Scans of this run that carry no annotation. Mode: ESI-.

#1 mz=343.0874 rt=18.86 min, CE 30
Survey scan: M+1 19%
masses: [112.9845, 68.9945, 225.0157, 211.0004]
heights: [999, 239, 85, 30]

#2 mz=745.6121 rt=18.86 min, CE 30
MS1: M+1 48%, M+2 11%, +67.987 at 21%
masses: [224.8489, 459.2409, 553.7421, 668.2528, 165.1624, 94.1194, 271.8478, 82.0638, 54.9143, 139.9737]
heights: [999, 475, 472, 468, 437, 403, 395, 372, 365, 361]

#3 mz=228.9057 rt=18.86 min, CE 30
masses: [112.9845, 68.9945, 196.9156, 228.9056]
heights: [999, 268, 50, 34]

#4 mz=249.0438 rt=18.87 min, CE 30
masses: [154.9729, 112.9844]
heights: [999, 960]

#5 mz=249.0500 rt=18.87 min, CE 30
masses: [154.9730, 112.9845]
heights: [999, 883]

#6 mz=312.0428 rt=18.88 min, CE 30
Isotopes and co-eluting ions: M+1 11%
masses: [112.9845, 68.9945, 223.2495]
heights: [999, 137, 30]

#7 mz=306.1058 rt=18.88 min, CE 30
masses: [61.9871, 221.2080, 247.9788]
heights: [999, 219, 35]

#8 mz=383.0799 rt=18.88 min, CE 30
masses: [112.9845, 221.0495, 68.9945, 116.9276, 55.0431, 289.7690, 115.8867, 182.7997, 195.0141, 64.8991]
heights: [999, 317, 150, 47, 37, 37, 37, 36, 34, 33]

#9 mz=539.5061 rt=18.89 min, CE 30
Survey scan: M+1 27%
masses: [539.5048, 221.0331, 75.0075, 72.9919, 221.0487, 91.0210, 112.9844, 189.0661, 80.0975, 68.9945, 58.9257, 189.8291, 354.8593, 449.8028, 461.6657, 373.9109]
heights: [999, 428, 331, 267, 224, 213, 173, 102, 98, 97, 94, 89, 86, 84, 83, 79]

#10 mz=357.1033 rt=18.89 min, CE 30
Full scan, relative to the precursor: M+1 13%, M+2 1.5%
masses: [112.9845, 68.9945]
heights: [999, 230]

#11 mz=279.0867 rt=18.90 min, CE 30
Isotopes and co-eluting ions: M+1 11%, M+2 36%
masses: [243.1098, 215.1146, 128.0092, 223.0795, 118.9918, 187.1192, 115.0503, 122.0156, 235.7883, 65.8813, 130.9811, 131.8900, 61.9872, 97.9241, 81.9734, 52.0173]
heights: [999, 923, 722, 410, 159, 157, 138, 108, 106, 104, 103, 101, 97, 96, 95, 88]

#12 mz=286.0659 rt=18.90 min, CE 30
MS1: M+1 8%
masses: [112.9845, 68.9945, 220.8578, 217.9792, 183.9122, 106.9852]
heights: [999, 230, 92, 67, 62, 60]

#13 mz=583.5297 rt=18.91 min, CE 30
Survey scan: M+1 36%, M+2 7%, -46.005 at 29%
masses: [93.0165, 583.5297, 112.9845, 424.7235, 554.0593, 109.0820, 123.9107, 208.1734, 281.8893, 566.0305, 150.8315, 150.9831, 76.0420, 51.9075, 311.8092]
heights: [999, 895, 86, 64, 55, 50, 50, 49, 49, 48, 47, 46, 45, 43, 43]

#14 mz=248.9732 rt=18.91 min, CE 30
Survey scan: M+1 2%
masses: [248.9733, 154.9730, 112.9844]
heights: [999, 8, 7]

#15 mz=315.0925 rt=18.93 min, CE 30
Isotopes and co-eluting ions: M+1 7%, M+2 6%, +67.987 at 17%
masses: [112.9845, 68.9945, 222.0203]
heights: [999, 235, 34]

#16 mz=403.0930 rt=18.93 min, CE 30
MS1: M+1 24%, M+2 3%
masses: [115.9196, 100.9324, 158.9747, 112.9845]
heights: [999, 689, 686, 52]

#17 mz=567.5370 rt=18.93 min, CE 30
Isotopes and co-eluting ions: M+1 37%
masses: [567.5358, 220.9184, 75.0075, 72.9919, 91.0208, 59.0126, 220.9314, 548.9532, 542.3187, 380.8690, 369.0598, 536.3544, 51.0570, 361.7900, 123.1194, 260.9821, 344.7443, 142.9707, 217.7830, 223.9068, 150.9839]
heights: [999, 675, 373, 244, 240, 181, 107, 104, 104, 101, 98, 95, 95, 95, 94, 94, 93, 91, 91, 90, 79]

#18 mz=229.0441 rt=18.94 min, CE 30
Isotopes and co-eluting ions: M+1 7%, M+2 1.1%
masses: [112.9845, 68.9945, 196.9155, 115.0502, 113.0346]
heights: [999, 280, 65, 35, 30]

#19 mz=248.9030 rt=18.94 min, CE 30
masses: [154.9729, 112.9845]
heights: [999, 902]

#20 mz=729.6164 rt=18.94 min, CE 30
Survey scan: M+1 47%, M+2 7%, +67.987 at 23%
masses: [462.2093, 247.9078, 300.3606, 305.0398, 191.9928]
heights: [999, 963, 937, 914, 849]

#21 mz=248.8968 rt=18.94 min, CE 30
masses: [154.9729, 112.9845]
heights: [999, 705]

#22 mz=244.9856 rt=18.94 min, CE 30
masses: [180.9888, 118.9231]
heights: [999, 103]

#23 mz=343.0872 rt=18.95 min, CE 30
masses: [112.9845, 68.9946, 221.1461]
heights: [999, 299, 177]

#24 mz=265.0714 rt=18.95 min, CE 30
masses: [112.9846, 223.9836, 132.8786, 229.0939, 61.9871, 96.9588, 59.0059, 60.9248, 66.9194, 82.0535, 128.0096, 55.0677]
heights: [999, 295, 272, 250, 194, 191, 151, 138, 131, 129, 124, 122]

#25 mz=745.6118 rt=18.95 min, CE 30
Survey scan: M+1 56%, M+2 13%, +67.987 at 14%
masses: [221.2692, 711.2171, 489.9611, 635.0593, 678.2429, 628.6690, 242.0988, 88.9897, 186.7869]
heights: [999, 147, 140, 135, 133, 125, 123, 120, 117]

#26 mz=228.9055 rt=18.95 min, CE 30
masses: [112.9845, 68.9945, 196.9155, 228.9056, 115.0501, 113.0345]
heights: [999, 260, 59, 44, 31, 30]

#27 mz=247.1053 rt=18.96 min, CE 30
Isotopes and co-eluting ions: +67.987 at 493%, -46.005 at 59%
masses: [113.0345, 223.9612, 201.0989, 87.0552, 59.0489, 57.0333, 103.0389, 131.0339, 116.1165, 94.8566, 105.0953, 128.8329]
heights: [999, 539, 456, 140, 118, 102, 91, 67, 52, 48, 40, 38]

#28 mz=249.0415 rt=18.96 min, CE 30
masses: [154.9729, 112.9845]
heights: [999, 868]

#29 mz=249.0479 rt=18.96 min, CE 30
masses: [154.9729, 112.9844, 249.0455]
heights: [999, 751, 539]

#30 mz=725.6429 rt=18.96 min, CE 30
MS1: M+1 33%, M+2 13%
masses: [224.9004, 81.9237, 372.9982, 112.9845, 81.9211, 565.4735, 629.9857, 517.0893, 441.2889, 81.9880, 349.8748, 376.3293, 66.0513, 419.8999, 94.9826, 101.8626]
heights: [999, 429, 390, 383, 382, 380, 366, 351, 335, 333, 331, 329, 325, 315, 294, 292]

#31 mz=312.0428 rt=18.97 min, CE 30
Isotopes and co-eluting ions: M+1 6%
masses: [112.9845, 68.9945, 221.2068]
heights: [999, 148, 91]

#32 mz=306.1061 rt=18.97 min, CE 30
masses: [61.9871, 223.2303, 223.2450]
heights: [999, 50, 36]

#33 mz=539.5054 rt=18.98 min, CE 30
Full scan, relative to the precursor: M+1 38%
masses: [539.5047, 75.0076, 72.9920, 91.0210, 112.9844, 224.1533, 85.0283, 73.0385, 61.9068]
heights: [999, 377, 338, 267, 226, 167, 104, 77, 70]

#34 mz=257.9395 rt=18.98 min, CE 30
masses: [257.9392, 128.0091, 224.1393, 112.9844, 145.9408, 144.0766, 187.1194, 118.0454, 66.8993, 61.9050, 125.1558, 169.9468, 69.0293]
heights: [999, 46, 27, 23, 17, 14, 12, 9, 8, 8, 8, 8, 8]

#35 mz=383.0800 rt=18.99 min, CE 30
masses: [112.9845, 222.2232, 68.9944, 222.2097, 287.9053, 172.0752]
heights: [999, 173, 107, 42, 41, 35]

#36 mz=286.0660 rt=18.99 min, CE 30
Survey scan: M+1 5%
masses: [112.9844, 68.9945, 220.8226, 183.9124, 217.9790, 106.9851]
heights: [999, 256, 91, 64, 59, 49]

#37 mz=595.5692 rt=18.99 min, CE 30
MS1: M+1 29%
masses: [221.0603, 595.5698, 91.0208, 75.0075, 72.9919, 198.8375, 191.9962, 220.2709, 437.1726, 289.1130, 117.9228, 334.3161, 455.0089, 388.2884, 186.2198, 252.8500, 233.0305, 388.2532]
heights: [999, 770, 329, 310, 173, 162, 156, 153, 149, 148, 148, 144, 135, 134, 132, 129, 128, 128]

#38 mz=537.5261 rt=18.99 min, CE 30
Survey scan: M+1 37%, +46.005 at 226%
masses: [221.0524, 537.5261, 59.0126, 221.0659, 112.9845, 318.9015, 221.0399, 162.8404, 56.0795, 531.6567, 123.9521, 114.9051, 421.0439, 375.6987]
heights: [999, 887, 874, 285, 192, 192, 168, 156, 152, 145, 145, 143, 141, 141]

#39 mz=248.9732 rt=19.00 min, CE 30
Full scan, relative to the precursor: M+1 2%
masses: [248.9734, 154.9731, 112.9846]
heights: [999, 8, 8]

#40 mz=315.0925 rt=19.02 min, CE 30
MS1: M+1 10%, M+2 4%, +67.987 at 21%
masses: [112.9845, 68.9945]
heights: [999, 208]

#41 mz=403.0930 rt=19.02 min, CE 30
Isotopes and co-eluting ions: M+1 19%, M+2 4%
masses: [115.9196, 158.9747, 100.9324, 112.9845, 154.9321, 116.9273]
heights: [999, 573, 572, 76, 38, 38]

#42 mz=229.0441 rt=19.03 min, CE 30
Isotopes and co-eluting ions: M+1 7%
masses: [112.9845, 68.9945, 196.9155]
heights: [999, 284, 59]

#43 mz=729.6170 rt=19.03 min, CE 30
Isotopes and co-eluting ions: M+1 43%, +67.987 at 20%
masses: [656.7374, 515.0313, 102.1200, 474.6558, 78.1103, 132.0514, 376.4354, 285.0275, 269.1608, 368.0846, 56.0133]
heights: [999, 933, 888, 869, 854, 851, 837, 823, 817, 815, 801]

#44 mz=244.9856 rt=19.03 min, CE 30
masses: [180.9888, 118.9231]
heights: [999, 89]

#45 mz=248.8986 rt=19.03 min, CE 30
masses: [154.9729, 112.9845]
heights: [999, 867]

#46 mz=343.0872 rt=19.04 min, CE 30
masses: [112.9845, 68.9945, 222.6911, 222.7054]
heights: [999, 212, 75, 57]

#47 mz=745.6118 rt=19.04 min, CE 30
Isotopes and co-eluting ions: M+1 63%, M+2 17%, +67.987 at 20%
masses: [224.8535, 112.9846, 283.7320, 554.8359, 513.9357, 91.9352]
heights: [999, 874, 468, 468, 466, 411]

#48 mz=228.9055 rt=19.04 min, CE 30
masses: [112.9845, 68.9945, 196.9155, 228.9056]
heights: [999, 264, 57, 35]

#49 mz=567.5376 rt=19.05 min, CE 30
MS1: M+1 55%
masses: [567.5376, 220.9236, 220.9075, 91.0209, 72.9919, 75.0075, 112.9845, 383.3934, 374.4552, 292.7661, 532.5402, 57.9562, 66.9482]
heights: [999, 686, 638, 417, 323, 289, 223, 218, 186, 183, 175, 160, 146]

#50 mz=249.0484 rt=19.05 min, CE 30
masses: [154.9731, 112.9844]
heights: [999, 841]

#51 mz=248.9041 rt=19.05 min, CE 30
masses: [154.9729, 112.9845]
heights: [999, 756]

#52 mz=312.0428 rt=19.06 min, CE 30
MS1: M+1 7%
masses: [112.9845, 68.9945, 223.1374]
heights: [999, 142, 32]

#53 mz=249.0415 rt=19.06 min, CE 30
masses: [154.9729, 112.9845]
heights: [999, 767]

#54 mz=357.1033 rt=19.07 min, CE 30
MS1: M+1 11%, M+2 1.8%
masses: [112.9844, 68.9945]
heights: [999, 230]

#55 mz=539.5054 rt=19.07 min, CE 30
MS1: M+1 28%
masses: [539.5042, 221.0495, 75.0075, 72.9919, 221.0332, 91.0208, 112.9844, 365.1490, 143.1711, 163.1013, 180.8136, 112.9733, 54.9807]
heights: [999, 539, 501, 484, 474, 277, 203, 140, 132, 124, 120, 113, 97]

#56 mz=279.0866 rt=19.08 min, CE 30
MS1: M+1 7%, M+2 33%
masses: [215.1144, 243.1100, 128.0090, 112.9845, 115.0502, 118.9914, 200.1541, 83.9785, 259.8424, 161.8944, 233.0941, 91.0888]
heights: [999, 859, 697, 193, 157, 133, 130, 124, 116, 109, 108, 105]

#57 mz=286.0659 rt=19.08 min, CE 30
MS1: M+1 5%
masses: [112.9845, 68.9945, 106.9853, 183.9126, 217.9788]
heights: [999, 217, 59, 57, 53]

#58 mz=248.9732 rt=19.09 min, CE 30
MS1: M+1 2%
masses: [248.9734, 154.9729, 112.9845, 220.8631]
heights: [999, 13, 11, 7]

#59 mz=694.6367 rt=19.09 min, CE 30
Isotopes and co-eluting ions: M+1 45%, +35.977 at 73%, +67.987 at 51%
masses: [191.1834, 489.5174, 135.1377, 114.9566, 614.0902, 182.1225, 227.2220, 457.1054, 649.3210, 73.0244, 109.1414, 74.0803, 207.8951, 55.8910, 456.7943, 117.9946, 91.0921]
heights: [999, 972, 970, 930, 926, 905, 898, 884, 858, 844, 827, 803, 798, 778, 778, 778, 760]

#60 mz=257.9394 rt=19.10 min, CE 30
masses: [257.9393, 128.0091, 224.1368, 145.9408, 112.9846]
heights: [999, 34, 33, 19, 19]

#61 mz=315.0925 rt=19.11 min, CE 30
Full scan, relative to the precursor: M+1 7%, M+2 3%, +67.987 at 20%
masses: [112.9844, 68.9945]
heights: [999, 250]

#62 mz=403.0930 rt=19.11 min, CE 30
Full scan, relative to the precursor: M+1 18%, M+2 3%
masses: [115.9196, 100.9324, 158.9747, 112.9843]
heights: [999, 613, 584, 84]

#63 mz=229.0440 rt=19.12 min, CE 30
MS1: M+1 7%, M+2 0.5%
masses: [112.9845, 68.9945, 196.9155]
heights: [999, 263, 48]

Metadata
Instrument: Thermo Q Exactive HF-X Orbitrap
Preparation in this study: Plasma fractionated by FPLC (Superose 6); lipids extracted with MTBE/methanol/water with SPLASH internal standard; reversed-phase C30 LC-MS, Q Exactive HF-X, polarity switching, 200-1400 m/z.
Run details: run type: pooled QC; method: reversed phase C30, polarity switching; material: Blood (plasma); chromatography: Reversed phase; Thermo Accucore C30 (150 x 2.1 mm, 2.6 µm); sample source: Plasma VLDL Fraction
Data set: Lipidomics characterization from plasma VLDL fractions isolated from human PNPLA3 wild type and human PNPLA3(I148M) knock in mice.
Accession: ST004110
